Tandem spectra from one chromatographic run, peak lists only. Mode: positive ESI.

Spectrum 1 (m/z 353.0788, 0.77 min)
115.114,0.210 167.108,0.134 184.984,0.157 252.901,0.167 256.117,0.161 259.244,0.190 288.208,0.177 296.110,0.171 310.353,0.197 317.854,0.174 318.868,0.184 331.214,0.177 334.238,0.203 347.082,0.177 350.743,0.197 351.182,0.171 351.227,0.187 353.079,1.000

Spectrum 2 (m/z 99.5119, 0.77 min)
86.940,0.269 87.004,1.000 88.006,0.357 88.023,0.357 96.011,0.159 97.005,0.324 97.027,0.187

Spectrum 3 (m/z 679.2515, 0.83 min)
106.107,0.064 140.006,0.052 149.060,0.054 203.057,0.049 263.031,0.051 263.150,0.059 299.152,0.067 337.106,0.548 338.109,0.147 338.971,0.054 345.059,0.058 360.168,0.053 365.135,1.000 366.139,0.340 367.144,0.075 370.961,0.062 471.120,0.068 520.127,0.051

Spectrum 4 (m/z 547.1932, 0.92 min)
160.993,0.043 183.105,0.038 203.054,0.035 219.006,0.034 219.056,0.036 233.081,0.254 249.065,0.036 271.118,0.038 279.327,0.039 279.999,0.035 285.145,0.037 318.967,0.034 337.106,1.000 338.109,0.269 359.957,0.035 365.136,0.071 408.027,0.052 526.995,0.036

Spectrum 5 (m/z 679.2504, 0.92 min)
177.121,0.050 181.077,0.052 203.068,0.047 205.127,0.048 224.175,0.053 269.123,0.054 302.303,0.048 315.127,0.082 337.105,0.476 337.145,0.051 338.106,0.204 362.908,0.059 365.136,1.000 366.137,0.327 367.154,0.045 487.037,0.057 505.131,0.045 529.082,0.052

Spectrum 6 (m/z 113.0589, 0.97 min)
85.065,0.347 95.049,0.140 99.024,0.127 113.060,1.000

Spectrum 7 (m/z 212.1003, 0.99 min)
77.039,0.038 86.095,0.050 89.061,0.040 105.034,0.366 106.036,0.069 109.066,0.088 109.101,0.043 112.976,0.046 113.058,0.042 125.060,0.046 149.060,1.000 150.063,0.355 153.088,0.045 165.050,0.051 171.069,0.049 177.092,0.054 181.042,0.044 195.122,0.074

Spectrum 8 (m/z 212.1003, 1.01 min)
79.081,0.046 87.100,0.036 104.882,0.037 105.034,0.452 106.038,0.039 111.017,0.037 120.091,0.041 139.037,0.037 141.039,0.040 149.060,1.000 150.065,0.109 151.047,0.042 151.069,0.036 167.087,0.037 171.102,0.042 177.113,0.036 194.127,0.050 195.124,0.061

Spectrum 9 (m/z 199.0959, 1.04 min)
93.067,0.471 95.048,0.543 99.043,0.493 100.083,0.478 109.066,0.478 125.076,0.449 139.037,0.457 145.176,0.420 157.050,0.616 165.100,0.486 166.056,0.449 177.982,0.442 181.086,0.710 182.060,0.536 182.087,0.442 183.072,0.507 183.097,0.536 199.094,1.000

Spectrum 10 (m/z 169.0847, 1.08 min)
91.059,0.397 94.071,0.397 95.087,0.389 96.083,0.437 99.039,0.452 107.047,0.421 107.960,0.341 109.028,0.683 109.065,0.540 116.002,0.341 117.037,0.492 123.082,0.428 126.029,0.428 133.018,0.476 141.055,0.397 141.984,0.444 151.076,1.000 153.087,0.428

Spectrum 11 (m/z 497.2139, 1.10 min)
137.072,0.076 165.053,0.068 170.058,0.083 178.064,0.067 185.080,0.120 185.108,0.080 192.072,0.078 209.098,0.067 223.092,0.133 267.157,0.076 297.017,0.080 307.042,0.068 321.140,0.088 337.045,0.077 337.106,1.000 338.106,0.295 353.095,0.102 365.136,0.131

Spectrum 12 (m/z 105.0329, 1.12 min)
89.097,0.122 90.020,0.312 103.013,0.240 105.034,1.000

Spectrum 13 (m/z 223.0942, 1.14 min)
85.060,0.235 120.080,0.183 123.078,0.193 135.048,0.196 136.032,0.173 136.113,0.154 159.965,0.157 165.102,0.199 169.085,0.219 178.932,0.235 182.992,0.193 189.073,0.111 200.972,0.222 205.013,0.144 205.104,0.134 206.793,0.177 213.115,0.261 223.096,1.000

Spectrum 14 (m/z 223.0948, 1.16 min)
141.088,0.351 141.954,0.497 159.968,0.468 166.089,0.363 169.090,0.304 170.099,0.298 171.065,0.310 179.151,0.216 187.039,0.292 189.119,0.211 195.062,0.292 195.126,0.374 200.986,0.228 201.023,0.409 205.085,0.363 207.031,0.240 207.142,0.316 223.097,1.000

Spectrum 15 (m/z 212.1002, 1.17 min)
83.989,0.037 97.063,0.038 105.033,0.300 106.038,0.040 110.064,0.035 121.029,0.033 123.043,0.057 124.044,0.034 147.083,0.033 148.006,0.037 149.060,1.000 150.062,0.123 150.089,0.035 151.042,0.036 167.069,0.054 188.066,0.032 195.096,0.035 199.066,0.044

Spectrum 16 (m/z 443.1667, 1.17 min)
105.049,0.142 132.101,0.150 139.060,0.174 163.073,0.158 177.192,0.174 184.072,0.169 185.027,0.145 227.164,0.158 232.962,0.212 233.080,1.000 234.083,0.638 239.091,0.158 261.106,0.233 271.107,0.150 281.134,0.150 283.157,0.185 298.156,0.147 399.063,0.147

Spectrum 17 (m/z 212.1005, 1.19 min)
89.057,0.043 99.045,0.038 105.033,0.314 106.035,0.062 107.084,0.036 123.045,0.039 125.062,0.047 140.958,0.048 149.060,1.000 149.094,0.034 150.063,0.103 151.038,0.034 167.067,0.035 177.066,0.037 177.084,0.035 180.051,0.037 195.103,0.043 197.105,0.034

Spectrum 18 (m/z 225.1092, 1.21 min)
85.062,0.192 97.028,0.169 99.077,0.222 112.086,0.195 127.114,0.181 139.114,0.187 141.095,0.204 143.126,0.189 149.097,0.181 157.194,0.207 161.129,0.192 163.073,0.195 193.059,0.201 197.127,0.227 207.095,0.195 209.889,0.195 215.064,0.175 225.108,1.000

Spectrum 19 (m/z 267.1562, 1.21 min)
109.061,0.421 132.101,0.421 143.133,0.459 150.115,0.406 168.145,0.361 173.094,0.384 175.121,0.466 180.088,0.406 183.102,0.474 184.100,0.368 217.086,0.384 223.206,0.489 231.142,0.489 243.054,0.376 248.119,0.444 250.146,0.376 251.197,0.391 267.156,1.000

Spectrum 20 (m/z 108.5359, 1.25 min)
87.005,1.000 89.964,0.431 98.013,0.569

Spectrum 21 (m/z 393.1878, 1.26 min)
105.031,0.155 155.071,0.097 183.102,0.279 191.084,0.141 208.087,0.122 215.014,0.133 233.001,0.094 233.035,0.122 233.080,1.000 234.082,0.412 235.061,0.235 235.100,0.174 261.107,0.127 267.161,0.088 321.194,0.091 329.176,0.171 331.119,0.113 391.243,0.097

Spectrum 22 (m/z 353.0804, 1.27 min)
110.066,0.691 114.092,0.735 125.091,0.956 143.102,0.824 177.042,0.897 183.097,0.735 191.062,0.721 193.043,0.912 195.056,0.691 195.098,0.721 218.148,0.838 221.114,0.691 224.080,1.000 228.995,0.956 285.084,0.882 291.002,0.794 296.032,0.794 334.296,0.794

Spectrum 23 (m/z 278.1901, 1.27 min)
87.045,0.290 98.974,0.335 101.058,0.347 105.031,0.386 107.090,0.295 117.073,0.460 118.088,0.278 139.074,0.307 150.050,0.403 155.083,0.381 157.080,0.301 180.112,0.381 205.093,0.324 215.064,0.341 219.059,0.290 242.153,0.324 257.133,0.386 278.187,1.000

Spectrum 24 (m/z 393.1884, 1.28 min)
86.967,0.067 107.084,0.062 155.070,0.059 182.073,0.069 183.100,0.248 222.085,0.061 233.080,1.000 234.079,0.191 234.134,0.080 239.134,0.062 241.139,0.084 253.053,0.072 261.114,0.084 276.884,0.069 277.109,0.070 287.118,0.078 317.056,0.075 325.171,0.070

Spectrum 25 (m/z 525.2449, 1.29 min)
123.045,0.198 206.108,0.225 241.074,0.167 293.152,0.246 311.022,0.188 323.149,0.181 325.192,0.184 337.107,0.918 338.116,0.177 357.991,0.259 365.137,1.000 365.997,0.195 366.142,0.355 367.143,0.181 387.176,0.184 428.149,0.184 434.930,0.205 523.146,0.174

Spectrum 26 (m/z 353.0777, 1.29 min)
115.075,0.363 115.113,0.308 130.082,0.438 151.077,0.377 153.069,0.582 172.135,0.438 191.050,0.301 195.067,0.384 197.013,0.343 200.040,0.473 225.101,0.315 285.101,0.343 295.081,0.322 313.105,0.390 327.142,0.349 328.059,0.370 351.166,0.315 351.216,1.000

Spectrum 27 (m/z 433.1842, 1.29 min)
117.883,0.201 118.091,0.265 149.058,0.285 201.076,0.265 205.096,0.257 209.141,0.213 217.080,0.257 223.093,0.462 231.057,0.309 233.080,1.000 234.101,0.217 261.109,0.213 265.176,0.197 272.138,0.233 276.121,0.253 279.072,0.221 288.174,0.217 328.992,0.205

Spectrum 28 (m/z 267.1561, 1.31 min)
95.082,0.312 97.063,0.419 105.034,0.333 127.077,0.323 129.095,0.263 131.052,0.317 135.101,0.339 155.117,0.301 159.970,0.360 175.111,0.296 177.052,0.328 209.080,0.296 209.124,0.419 231.124,0.280 244.025,0.333 248.075,0.312 265.140,0.280 267.156,1.000

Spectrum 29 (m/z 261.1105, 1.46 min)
97.063,0.153 99.093,0.134 123.085,0.144 143.105,0.257 151.118,0.163 160.993,0.161 171.091,0.173 183.099,0.137 188.983,0.144 209.151,0.144 213.049,0.177 217.080,0.149 225.152,0.134 227.086,0.149 244.093,0.144 245.100,0.144 246.141,0.168 261.112,1.000

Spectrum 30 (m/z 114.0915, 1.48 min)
97.061,0.078 114.091,1.000

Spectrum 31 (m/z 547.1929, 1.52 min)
115.957,0.038 185.092,0.035 213.074,0.036 233.077,0.132 234.079,0.031 273.024,0.032 337.001,0.033 337.037,0.038 337.105,1.000 338.107,0.211 339.108,0.035 341.049,0.035 365.035,0.031 365.136,0.057 385.059,0.033 443.197,0.038 449.146,0.033 545.688,0.032

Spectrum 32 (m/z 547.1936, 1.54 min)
187.074,0.045 191.953,0.042 233.075,0.163 234.079,0.074 258.102,0.050 327.231,0.044 332.147,0.034 337.103,1.000 337.163,0.032 338.111,0.123 339.107,0.057 340.237,0.032 364.151,0.033 365.122,0.036 369.110,0.032 371.080,0.041 385.102,0.032 407.024,0.037

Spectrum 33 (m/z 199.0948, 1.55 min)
95.049,1.000 97.067,0.337 99.043,0.343 111.082,0.355 115.073,0.436 135.081,0.372 140.047,0.390 145.054,0.349 153.094,0.407 154.092,0.390 155.065,0.320 159.967,0.419 163.076,0.314 167.049,0.453 181.090,0.756 182.102,0.326 183.104,0.390 199.096,0.640

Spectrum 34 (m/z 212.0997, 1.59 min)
74.892,0.026 85.066,0.059 89.059,0.033 99.053,0.028 105.033,0.281 107.047,0.028 109.883,0.027 123.049,0.030 149.060,1.000 150.063,0.117 167.077,0.028 170.120,0.027 171.105,0.032 183.067,0.027 193.084,0.040 193.933,0.030 194.144,0.038 195.160,0.032

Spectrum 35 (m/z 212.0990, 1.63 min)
85.926,0.045 97.990,0.044 99.077,0.039 105.033,0.610 106.038,0.039 107.051,0.041 109.066,0.058 121.969,0.048 125.095,0.039 135.076,0.048 137.054,0.043 148.987,0.038 149.017,0.038 149.060,1.000 150.062,0.173 154.094,0.043 191.062,0.048 195.101,0.052

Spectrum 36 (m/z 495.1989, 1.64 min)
130.105,0.052 167.072,0.049 185.081,0.148 186.087,0.089 192.899,0.049 197.077,0.052 202.958,0.062 207.105,0.070 211.095,0.070 227.093,0.101 243.066,0.057 281.103,0.074 287.058,0.052 299.119,0.056 337.105,1.000 338.112,0.171 338.148,0.060 475.096,0.052

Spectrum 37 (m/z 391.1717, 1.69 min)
106.857,0.106 130.098,0.159 142.869,0.099 145.049,0.112 167.074,0.101 174.097,0.103 182.089,0.125 209.077,0.108 213.117,0.099 224.100,0.099 233.079,1.000 268.094,0.116 278.126,0.151 327.041,0.099 334.102,0.170 372.103,0.123 373.208,0.103 389.138,0.114

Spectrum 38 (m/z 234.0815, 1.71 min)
75.028,0.256 95.053,0.206 99.075,0.231 105.026,0.196 125.024,0.214 127.120,0.224 139.051,0.196 157.089,0.253 159.104,0.228 171.107,0.217 174.036,0.239 177.049,0.203 179.015,0.239 181.119,0.192 189.001,0.182 202.228,0.274 217.146,0.199 234.081,1.000

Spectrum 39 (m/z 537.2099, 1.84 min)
141.090,0.065 201.056,0.064 209.086,0.093 223.096,0.094 225.109,0.326 251.121,0.072 252.209,0.069 305.143,0.069 326.243,0.069 328.019,0.081 333.914,0.075 334.215,0.063 337.105,1.000 338.106,0.417 365.150,0.096 388.178,0.082 462.660,0.074 479.164,0.078

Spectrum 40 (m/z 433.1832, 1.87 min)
108.061,0.123 118.085,0.304 130.096,0.129 133.064,0.115 205.053,0.125 207.102,0.123 214.784,0.131 215.026,0.129 223.093,0.433 225.107,0.240 227.044,0.115 233.080,1.000 233.223,0.167 235.084,0.119 237.110,0.113 251.130,0.131 265.108,0.115 325.996,0.133

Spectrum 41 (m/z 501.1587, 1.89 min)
137.066,0.126 145.049,0.126 149.063,0.141 169.046,0.159 183.102,0.152 188.147,0.139 230.106,0.150 255.129,0.152 261.109,0.225 267.119,0.210 279.032,0.132 283.111,0.128 285.174,0.130 299.144,0.320 299.176,0.150 365.137,0.230 383.092,0.128 501.162,1.000

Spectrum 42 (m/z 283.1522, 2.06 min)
89.056,0.215 107.084,0.195 137.145,0.228 139.034,0.248 157.091,0.198 160.985,0.248 165.094,0.221 168.065,0.252 175.108,0.225 206.090,0.221 207.102,0.208 207.139,0.238 221.217,0.191 225.104,0.211 229.076,0.205 247.133,0.198 259.023,0.225 283.152,1.000

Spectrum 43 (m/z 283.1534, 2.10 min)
99.041,0.155 128.070,0.144 143.104,0.135 148.079,0.135 153.052,0.155 164.110,0.157 167.115,0.139 177.131,0.163 181.090,0.220 188.041,0.142 210.044,0.148 219.070,0.137 223.096,0.277 223.250,0.177 239.146,0.146 265.150,0.222 267.144,0.168 283.150,1.000

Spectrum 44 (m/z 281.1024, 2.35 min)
95.051,0.366 115.994,0.404 121.101,0.519 123.082,0.421 127.037,0.651 130.085,0.388 151.074,0.366 153.047,0.459 170.058,0.383 195.067,0.366 204.081,0.453 218.089,0.377 223.099,0.552 227.123,0.547 263.091,0.945 264.094,0.453 265.143,0.536 281.105,1.000

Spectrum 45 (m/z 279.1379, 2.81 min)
107.050,0.325 137.061,0.317 150.088,0.276 153.035,0.276 163.148,0.269 169.122,0.287 178.053,0.284 211.076,0.698 225.090,0.526 225.149,0.381 237.039,0.265 237.092,0.642 243.159,0.410 245.140,0.392 251.106,0.310 263.127,0.366 267.088,0.530 279.134,1.000

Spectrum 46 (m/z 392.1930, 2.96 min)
137.057,0.032 172.061,0.030 177.092,0.045 188.059,0.025 193.083,0.027 195.100,0.034 221.116,0.053 242.135,0.029 245.085,0.024 260.151,1.000 261.153,0.223 327.116,0.024 337.198,0.038 339.179,0.033 355.174,0.033 357.172,0.031 373.254,0.028 392.195,0.535

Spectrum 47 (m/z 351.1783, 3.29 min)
101.059,0.119 102.063,0.082 133.083,0.080 137.101,0.090 139.077,0.084 139.112,0.084 193.117,0.093 203.182,0.099 205.122,0.091 225.125,0.080 230.076,0.126 246.100,0.098 267.059,0.098 315.186,0.109 336.194,0.096 349.161,0.094 349.196,0.215 351.177,1.000

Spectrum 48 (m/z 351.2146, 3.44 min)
75.064,0.041 112.080,0.041 120.082,0.041 125.058,0.075 127.076,0.051 184.101,0.047 235.091,0.066 253.140,0.065 262.184,0.045 293.143,0.053 299.128,0.043 315.197,0.060 316.191,0.041 317.138,0.046 333.204,0.119 335.198,0.044 349.205,0.077 351.214,1.000

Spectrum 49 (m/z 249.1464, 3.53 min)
87.864,0.050 95.088,0.057 121.104,0.057 147.115,0.061 167.080,0.057 177.052,0.054 184.077,0.050 191.145,0.052 196.104,0.050 199.077,0.052 200.091,0.060 208.139,0.061 209.149,0.049 216.077,0.056 230.134,0.056 231.138,0.077 233.162,0.061 249.147,1.000

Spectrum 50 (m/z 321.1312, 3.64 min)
123.042,0.132 151.093,0.117 157.102,0.079 159.099,0.078 162.089,0.072 171.117,0.093 174.950,0.083 178.064,0.081 243.122,0.116 249.184,0.070 283.164,0.073 286.108,0.084 287.162,0.078 303.240,0.074 304.230,0.072 309.146,0.072 319.190,0.090 321.130,1.000

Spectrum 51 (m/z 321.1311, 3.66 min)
113.058,0.109 125.057,0.111 135.079,0.106 138.089,0.155 139.074,0.113 149.094,0.120 152.075,0.144 167.087,0.104 178.125,0.118 185.127,0.132 189.045,0.113 223.140,0.128 229.157,0.111 230.100,0.118 274.175,0.148 286.135,0.118 305.175,0.201 321.131,1.000

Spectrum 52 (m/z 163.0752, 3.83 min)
87.993,0.207 95.084,0.147 101.100,0.168 105.034,0.711 115.062,0.172 118.071,0.134 123.087,0.280 131.047,0.319 134.105,0.246 142.072,0.082 143.995,0.280 145.066,0.164 145.104,0.259 146.069,0.216 160.053,0.172 163.078,1.000

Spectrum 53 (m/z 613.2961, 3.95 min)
111.082,0.339 123.080,0.333 125.094,0.325 129.054,0.842 135.115,0.307 145.047,0.653 147.064,0.979 184.074,0.667 253.196,0.381 309.117,1.000 310.118,0.289 431.316,0.685 432.322,0.312 433.256,0.564 575.357,0.562 593.366,0.811 594.377,0.533 611.331,0.622

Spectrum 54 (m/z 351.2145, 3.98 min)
86.096,0.119 99.043,0.150 113.062,0.106 143.095,0.115 159.119,0.136 163.113,0.109 177.049,0.137 217.130,0.113 221.149,0.154 233.125,0.118 291.161,0.107 333.201,0.219 333.297,0.124 334.210,0.148 335.179,0.110 349.161,0.174 349.200,0.295 351.216,1.000

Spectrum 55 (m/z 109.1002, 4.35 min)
77.675,0.036 100.242,0.096 102.435,0.311 104.158,0.090 109.101,1.000

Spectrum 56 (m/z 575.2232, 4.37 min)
102.021,0.076 105.069,0.102 153.090,0.087 185.135,0.087 213.112,0.106 228.165,0.088 258.876,0.072 261.111,0.546 287.152,0.078 295.180,0.086 335.181,0.152 337.106,1.000 338.107,0.210 365.135,0.214 559.317,0.078 572.341,0.073 573.226,0.074 573.299,0.119

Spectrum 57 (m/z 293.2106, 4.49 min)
82.107,0.400 91.055,0.430 99.083,0.412 111.079,0.715 121.066,0.388 137.093,0.436 145.101,0.594 147.111,0.600 151.117,0.448 155.104,0.412 184.163,0.491 188.145,0.418 197.130,0.388 214.132,0.400 223.142,0.873 233.126,0.400 277.213,0.727 293.213,1.000

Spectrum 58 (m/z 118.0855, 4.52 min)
76.881,0.312 88.980,0.235 118.087,1.000

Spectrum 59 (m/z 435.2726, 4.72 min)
111.084,0.111 123.083,0.071 137.098,0.070 165.080,0.076 175.071,0.087 189.111,0.094 213.116,0.094 227.130,0.123 229.143,0.074 245.138,0.247 249.178,0.098 399.236,0.116 415.239,0.077 415.288,0.074 416.237,0.078 419.233,0.113 433.255,0.194 435.271,1.000

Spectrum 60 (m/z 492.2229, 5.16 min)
105.035,0.145 105.067,0.055 117.091,0.570 149.059,1.000 150.063,0.145 163.082,0.069 193.049,0.057 193.087,0.558 193.116,0.055 194.089,0.090 207.069,0.064 211.102,0.055 265.108,0.139 267.157,0.051 341.104,0.230 342.106,0.120 399.141,0.056 490.290,0.056

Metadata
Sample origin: Homo sapiens
Mass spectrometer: maXis
Preparation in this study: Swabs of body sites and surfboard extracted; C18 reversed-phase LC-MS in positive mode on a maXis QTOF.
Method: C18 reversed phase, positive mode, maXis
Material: skin swab: Chest
Study: Surferbiome Ireland
Keywords: surfer, american gut
